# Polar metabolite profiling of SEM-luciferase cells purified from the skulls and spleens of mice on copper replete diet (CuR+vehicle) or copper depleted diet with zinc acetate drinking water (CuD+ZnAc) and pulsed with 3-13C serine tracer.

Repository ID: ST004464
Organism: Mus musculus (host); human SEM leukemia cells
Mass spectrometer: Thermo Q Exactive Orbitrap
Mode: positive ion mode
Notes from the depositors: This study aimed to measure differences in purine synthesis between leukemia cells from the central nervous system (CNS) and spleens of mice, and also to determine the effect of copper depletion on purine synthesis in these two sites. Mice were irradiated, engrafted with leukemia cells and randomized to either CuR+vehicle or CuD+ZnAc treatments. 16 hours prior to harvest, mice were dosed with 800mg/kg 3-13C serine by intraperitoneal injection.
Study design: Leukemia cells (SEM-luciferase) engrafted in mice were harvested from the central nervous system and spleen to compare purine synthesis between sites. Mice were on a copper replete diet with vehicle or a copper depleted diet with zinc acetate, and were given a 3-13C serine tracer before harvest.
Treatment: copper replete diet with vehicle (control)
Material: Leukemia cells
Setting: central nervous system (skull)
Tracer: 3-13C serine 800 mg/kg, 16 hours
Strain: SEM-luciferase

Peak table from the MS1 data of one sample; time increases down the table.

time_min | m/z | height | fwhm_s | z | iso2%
14.41 | 184.123 | 6.7e5 | 28 | - | -
14.41 | 712.330 | 1.7e5 | 9 | - | -
14.41 | 618.164 | 1.4e5 | 17 | - | -
14.43 | 185.118 | 1.2e5 | 27 | - | -
14.45 | 659.791 | 1.4e5 | 8 | - | -
14.47 | 708.454 | 1.2e5 | 80 | - | -
14.61 | 521.031 | 1.0e6 | 18 | - | -
14.61 | 443.279 | 1.2e5 | 47 | - | -
14.62 | 119.085 | 1.9e5 | 18 | - | -
14.62 | 543.012 | 1.7e5 | 16 | - | -
14.66 | 522.034 | 2.1e5 | 18 | - | -
14.68 | 451.094 | 1.3e5 | 13 | - | -
14.76 | 144.112 | 1.2e5 | 22 | - | -
14.84 | 618.165 | 1.2e5 | 20 | - | -
14.86 | 119.085 | 1.9e5 | 8 | - | -
14.94 | 252.157 | 1.7e5 | 40 | - | -
15.03 | 119.085 | 1.9e5 | 7 | - | -
15.07 | 617.915 | 1.5e5 | 62 | - | -
15.21 | 119.085 | 2.5e5 | 41 | - | -
15.29 | 450.904 | 1.8e5 | 18 | - | -
15.29 | 432.362 | 1.4e5 | 86 | - | -
15.29 | 618.040 | 1.3e5 | 43 | - | -
15.31 | 429.976 | 6.7e5 | 20 | 1 | -
15.31 | 554.871 | 1.5e5 | 21 | - | -
15.33 | 456.912 | 6.2e5 | 21 | 1 | -
15.33 | 708.482 | 1.4e5 | 67 | - | -
15.35 | 434.931 | 3.5e5 | 20 | - | -
15.37 | 284.187 | 1.5e5 | 88 | - | -
15.50 | 431.359 | 5.0e5 | 90 | - | -
15.50 | 336.312 | 3.1e5 | 148 | - | -
15.50 | 828.560 | 1.5e5 | 88 | - | -
15.56 | 258.102 | 1.5e6 | 5 | - | -
15.56 | 132.076 | 8.2e5 | 5 | - | -
15.56 | 159.076 | 2.9e5 | 75 | - | -
15.60 | 714.778 | 1.6e5 | 56 | - | -
15.62 | 339.329 | 4.5e5 | 118 | - | -
15.62 | 621.661 | 1.3e5 | 35 | - | -
15.62 | 714.694 | 1.2e5 | 15 | - | -
15.74 | 383.380 | 2.6e5 | 69 | - | -
15.76 | 706.050 | 1.2e5 | 12 | - | -
15.80 | 324.203 | 3.9e5 | 97 | - | -
15.84 | 621.161 | 2.4e5 | 8 | - | -
15.84 | 119.085 | 2.2e5 | 7 | - | -
15.84 | 714.694 | 1.7e5 | 23 | - | -
15.84 | 714.528 | 1.6e5 | 19 | - | -
15.86 | 828.058 | 2.6e5 | 35 | - | -
15.86 | 116.045 | 1.8e5 | 62 | - | -
15.87 | 617.789 | 1.7e5 | 21 | - | -
15.87 | 798.967 | 1.5e5 | 26 | - | -
15.87 | 712.187 | 1.4e5 | 31 | - | -
15.87 | 310.099 | 1.2e5 | 102 | - | -
15.95 | 119.085 | 2.4e5 | 15 | - | -
15.95 | 330.250 | 1.5e5 | 99 | - | -
15.97 | 175.147 | 1.6e5 | 122 | - | -
16.05 | 621.035 | 1.2e5 | 8 | - | -
16.05 | 712.330 | 1.2e5 | 49 | - | -
16.11 | 399.372 | 1.2e5 | 94 | - | -
16.11 | 710.618 | 1.2e5 | 7 | - | -
16.13 | 296.034 | 3.2e5 | 93 | - | -
16.15 | 273.246 | 5.3e5 | 90 | - | -
16.15 | 621.536 | 2.2e5 | 7 | - | -
16.15 | 436.317 | 1.8e5 | 91 | - | -
16.15 | 339.248 | 1.7e5 | 86 | - | -
16.17 | 289.239 | 2.9e5 | 89 | - | -
16.17 | 618.166 | 1.6e5 | 11 | - | -
16.30 | 230.171 | 1.5e5 | 113 | - | -
16.30 | 256.221 | 1.3e5 | 120 | - | -
16.32 | 828.225 | 3.0e5 | 20 | - | -
16.38 | 176.102 | 5.3e5 | 36 | - | -
16.44 | 712.045 | 1.3e5 | 14 | - | -
16.48 | 119.085 | 2.3e5 | 11 | - | -
16.64 | 119.085 | 2.3e5 | 9 | - | -
16.76 | 374.884 | 1.7e5 | 75 | - | -
16.76 | 164.102 | 1.6e5 | 89 | - | -
17.09 | 179.034 | 1.8e5 | 35 | - | -
17.41 | 258.103 | 1.2e5 | 6 | - | -
